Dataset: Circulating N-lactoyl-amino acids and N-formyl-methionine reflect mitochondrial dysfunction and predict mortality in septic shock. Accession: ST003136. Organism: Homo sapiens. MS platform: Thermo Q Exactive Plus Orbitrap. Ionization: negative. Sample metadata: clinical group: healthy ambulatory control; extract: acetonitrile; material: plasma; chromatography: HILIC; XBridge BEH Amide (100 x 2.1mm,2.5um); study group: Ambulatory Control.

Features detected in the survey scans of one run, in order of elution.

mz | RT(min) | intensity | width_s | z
119.048 | 5.67 | 2.1e5 | 5 | -
117.056 | 5.67 | 7.6e4 | 8 | -
111.009 | 5.67 | 7.5e4 | 7 | -
432.815 | 5.67 | 7.0e4 | 6 | -
134.047 | 5.67 | 5.9e4 | 6 | -
122.036 | 5.67 | 4.5e4 | 5 | -
94.981 | 5.69 | 5.9e5 | 7 | -
88.004 | 5.69 | 5.1e4 | 7 | -
196.983 | 5.71 | 8.5e5 | 3 | -
132.067 | 5.71 | 7.8e5 | 5 | -
240.992 | 5.71 | 2.5e5 | 5 | -
364.060 | 5.73 | 8.7e5 | 6 | -
442.993 | 5.73 | 8.5e5 | 3 | -
524.996 | 5.73 | 5.2e5 | 8 | -
508.965 | 5.73 | 5.0e5 | 5 | -
337.060 | 5.73 | 4.6e5 | 8 | -
255.057 | 5.73 | 3.6e5 | 7 | -
252.046 | 5.73 | 2.3e5 | 6 | -
116.972 | 5.75 | 7.9e5 | 32 | -
732.056 | 5.75 | 6.3e5 | 5 | -
590.968 | 5.75 | 5.7e5 | 7 | -
446.063 | 5.75 | 5.3e5 | 6 | -
730.050 | 5.75 | 5.1e5 | 6 | -
672.971 | 5.75 | 4.9e5 | 7 | -
754.975 | 5.75 | 4.4e5 | 7 | -
419.063 | 5.75 | 3.9e5 | 7 | -
334.049 | 5.75 | 3.3e5 | 8 | -
360.027 | 5.75 | 3.2e5 | 5 | -
569.007 | 5.75 | 2.9e5 | 7 | -
895.019 | 5.75 | 2.7e5 | 7 | -
280.030 | 5.75 | 2.5e5 | 5 | -
198.027 | 5.75 | 2.4e5 | 5 | -
664.983 | 5.75 | 2.3e5 | 8 | -
648.047 | 5.77 | 8.3e5 | 7 | -
537.017 | 5.77 | 5.0e5 | 32 | -
97.027 | 5.77 | 3.3e5 | 8 | -
651.010 | 5.77 | 2.9e5 | 5 | -
444.037 | 5.77 | 2.6e5 | 5 | -
174.037 | 5.77 | 2.2e5 | 34 | -
116.024 | 5.77 | 1.6e5 | 6 | -
207.008 | 5.77 | 1.6e5 | 7 | -
70.451 | 5.77 | 1.4e5 | 5 | -
455.014 | 5.79 | 8.3e5 | 33 | -
209.004 | 5.79 | 8.1e5 | 34 | -
223.029 | 5.79 | 7.9e5 | 34 | -
891.025 | 5.79 | 2.8e5 | 20 | -
619.020 | 5.79 | 2.6e5 | 14 | -
114.020 | 5.79 | 1.4e5 | 6 | -
739.502 | 5.81 | 5.3e5 | 9 | -
862.003 | 5.81 | 5.1e5 | 10 | -
904.009 | 5.81 | 4.2e5 | 9 | -
305.200 | 5.81 | 3.8e5 | 8 | -
768.020 | 5.81 | 3.5e5 | 17 | 2
223.130 | 5.81 | 3.3e5 | 9 | -
171.028 | 5.81 | 3.2e5 | 34 | -
616.020 | 5.81 | 2.5e5 | 31 | -
850.525 | 5.81 | 2.4e5 | 7 | -
387.280 | 5.81 | 2.4e5 | 6 | -
223.002 | 5.81 | 2.2e5 | 7 | -
903.508 | 5.81 | 1.8e5 | 8 | -
961.548 | 5.81 | 1.6e5 | 6 | -
961.047 | 5.83 | 7.4e5 | 21 | -
79.451 | 5.83 | 3.9e5 | 10 | -
304.843 | 5.83 | 3.2e5 | 8 | -
920.046 | 5.83 | 3.0e5 | 20 | -
809.526 | 5.83 | 3.0e5 | 6 | -
126.006 | 5.83 | 2.7e5 | 9 | -
932.026 | 5.83 | 2.4e5 | 13 | -
879.546 | 5.83 | 2.3e5 | 17 | -
792.484 | 5.83 | 2.2e5 | 9 | -
386.770 | 5.83 | 2.1e5 | 8 | -
967.966 | 5.83 | 1.6e5 | 7 | -
636.044 | 5.83 | 1.4e5 | 9 | -
305.000 | 5.85 | 5.1e5 | 7 | -
223.006 | 5.85 | 4.2e5 | 34 | -
386.993 | 5.85 | 3.5e5 | 24 | -
222.908 | 5.85 | 3.5e5 | 10 | -
118.970 | 5.85 | 2.7e5 | 18 | -
576.999 | 5.85 | 2.3e5 | 8 | -
304.963 | 5.85 | 2.2e5 | 14 | -
263.005 | 5.85 | 2.0e5 | 13 | -
73.002 | 5.85 | 1.8e5 | 8 | -
141.936 | 5.86 | 6.4e5 | 20 | -
780.000 | 5.86 | 6.3e5 | 18 | -
117.019 | 5.86 | 3.5e5 | 5 | -
821.505 | 5.86 | 3.4e5 | 6 | 2
305.052 | 5.86 | 2.9e5 | 20 | -
223.038 | 5.86 | 2.6e5 | 23 | -
280.979 | 5.86 | 2.6e5 | 14 | -
141.062 | 5.86 | 2.5e5 | 33 | -
135.030 | 5.86 | 2.5e5 | 7 | -
554.040 | 5.86 | 2.4e5 | 21 | -
263.020 | 5.86 | 2.3e5 | 14 | -
141.934 | 5.88 | 6.8e5 | 10 | -
140.109 | 5.88 | 6.8e5 | 13 | -
144.025 | 5.88 | 4.6e5 | 34 | -
226.027 | 5.88 | 2.3e5 | 24 | -
920.548 | 5.88 | 1.9e5 | 10 | -
307.949 | 5.88 | 1.6e5 | 8 | -
141.038 | 5.90 | 8.2e5 | 18 | -
128.035 | 5.90 | 7.4e5 | 6 | -
801.087 | 5.90 | 5.8e5 | 6 | -
210.050 | 5.90 | 5.0e5 | 5 | -
577.059 | 5.90 | 4.0e5 | 6 | -
661.041 | 5.90 | 3.7e5 | 7 | -
495.056 | 5.92 | 8.3e5 | 6 | -
308.031 | 5.92 | 4.1e5 | 33 | -
743.045 | 5.92 | 4.0e5 | 7 | -
616.997 | 5.92 | 2.5e5 | 15 | -
222.983 | 5.92 | 2.2e5 | 25 | -
318.069 | 5.94 | 7.5e5 | 9 | -
400.072 | 5.94 | 2.6e5 | 13 | -
140.972 | 5.94 | 2.1e5 | 7 | -
73.002 | 5.94 | 1.8e5 | 10 | -
143.024 | 5.96 | 7.3e5 | 34 | -
258.047 | 5.96 | 5.7e5 | 8 | -
340.051 | 5.96 | 4.1e5 | 7 | -
176.044 | 5.96 | 3.4e5 | 11 | -
962.050 | 5.96 | 3.3e5 | 16 | -
422.054 | 5.96 | 3.0e5 | 8 | -
142.014 | 5.96 | 3.0e5 | 15 | -
482.075 | 5.96 | 2.9e5 | 9 | -
432.048 | 5.98 | 7.3e5 | 6 | -
140.107 | 5.98 | 6.4e5 | 20 | -
514.051 | 5.98 | 5.6e5 | 6 | -
211.030 | 5.98 | 4.0e5 | 6 | -
681.067 | 5.98 | 2.8e5 | 6 | -
375.037 | 5.98 | 2.7e5 | 7 | -
208.020 | 5.98 | 2.3e5 | 6 | -
756.040 | 5.98 | 2.1e5 | 11 | -
106.042 | 5.98 | 2.0e5 | 5 | -
116.072 | 5.98 | 1.7e5 | 42 | -
114.020 | 5.98 | 1.5e5 | 15 | -
295.052 | 6.00 | 5.6e5 | 6 | -
599.064 | 6.00 | 5.1e5 | 8 | -
377.056 | 6.00 | 4.3e5 | 7 | -
141.031 | 6.02 | 6.0e5 | 22 | -
142.026 | 6.02 | 3.1e5 | 10 | -
265.017 | 6.02 | 2.6e5 | 22 | -
108.007 | 6.02 | 2.2e5 | 22 | -
494.995 | 6.02 | 2.2e5 | 20 | -
126.017 | 6.02 | 1.9e5 | 11 | -
124.999 | 6.02 | 1.8e5 | 13 | -
541.062 | 6.02 | 1.7e5 | 5 | -
387.067 | 6.02 | 1.3e5 | 11 | -
459.059 | 6.04 | 4.0e5 | 7 | -
79.451 | 6.04 | 3.1e5 | 6 | -
222.906 | 6.04 | 2.1e5 | 6 | -
113.036 | 6.04 | 1.7e5 | 8 | -
193.035 | 6.06 | 3.3e5 | 5 | -
118.041 | 6.06 | 1.9e5 | 32 | -
374.015 | 6.06 | 1.4e5 | 7 | -
223.057 | 6.06 | 1.3e5 | 8 | -
99.020 | 6.06 | 1.1e5 | 10 | -
154.012 | 6.07 | 2.7e5 | 5 | -
183.014 | 6.07 | 2.7e5 | 24 | -
420.098 | 6.09 | 6.1e5 | 5 | -
250.081 | 6.09 | 5.9e5 | 6 | -
584.103 | 6.09 | 3.4e5 | 5 | -
660.046 | 6.09 | 2.5e5 | 5 | -
328.000 | 6.09 | 1.8e5 | 17 | -
372.027 | 6.09 | 1.7e5 | 6 | -
141.001 | 6.11 | 6.6e5 | 17 | -
502.101 | 6.11 | 4.9e5 | 5 | -
204.970 | 6.11 | 1.6e5 | 14 | -
141.004 | 6.13 | 8.4e5 | 11 | -
639.956 | 6.13 | 2.9e5 | 13 | -
598.955 | 6.15 | 3.5e5 | 13 | -
304.995 | 6.15 | 2.1e5 | 9 | -
534.494 | 6.15 | 2.0e5 | 8 | -
845.967 | 6.15 | 2.0e5 | 17 | -
95.025 | 6.15 | 1.4e5 | 15 | -
140.994 | 6.17 | 6.2e5 | 17 | -
113.993 | 6.17 | 2.8e5 | 33 | -
856.944 | 6.17 | 2.4e5 | 8 | -
729.975 | 6.17 | 2.4e5 | 17 | -
73.002 | 6.17 | 2.0e5 | 9 | -
341.109 | 6.17 | 1.6e5 | 13 | -
532.983 | 6.19 | 8.5e5 | 18 | -
696.989 | 6.19 | 8.4e5 | 16 | -
586.974 | 6.19 | 7.9e5 | 14 | -
803.962 | 6.19 | 6.8e5 | 8 | -
533.992 | 6.19 | 6.4e5 | 10 | -
575.495 | 6.19 | 6.1e5 | 10 | -
850.024 | 6.19 | 5.0e5 | 7 | -
860.995 | 6.19 | 4.6e5 | 15 | -
553.013 | 6.19 | 4.3e5 | 7 | -
76.257 | 6.19 | 4.3e5 | 33 | -
545.973 | 6.19 | 3.9e5 | 16 | -
79.451 | 6.19 | 3.9e5 | 9 | -
873.985 | 6.19 | 3.6e5 | 28 | 2
97.027 | 6.19 | 3.5e5 | 10 | -
100.010 | 6.19 | 3.4e5 | 41 | -
862.505 | 6.19 | 3.4e5 | 7 | -
676.993 | 6.19 | 3.4e5 | 6 | -
628.478 | 6.19 | 3.2e5 | 9 | -
606.970 | 6.19 | 3.0e5 | 21 | -
701.023 | 6.19 | 2.6e5 | 13 | -
966.959 | 6.19 | 2.4e5 | 29 | -
292.011 | 6.19 | 2.4e5 | 9 | -
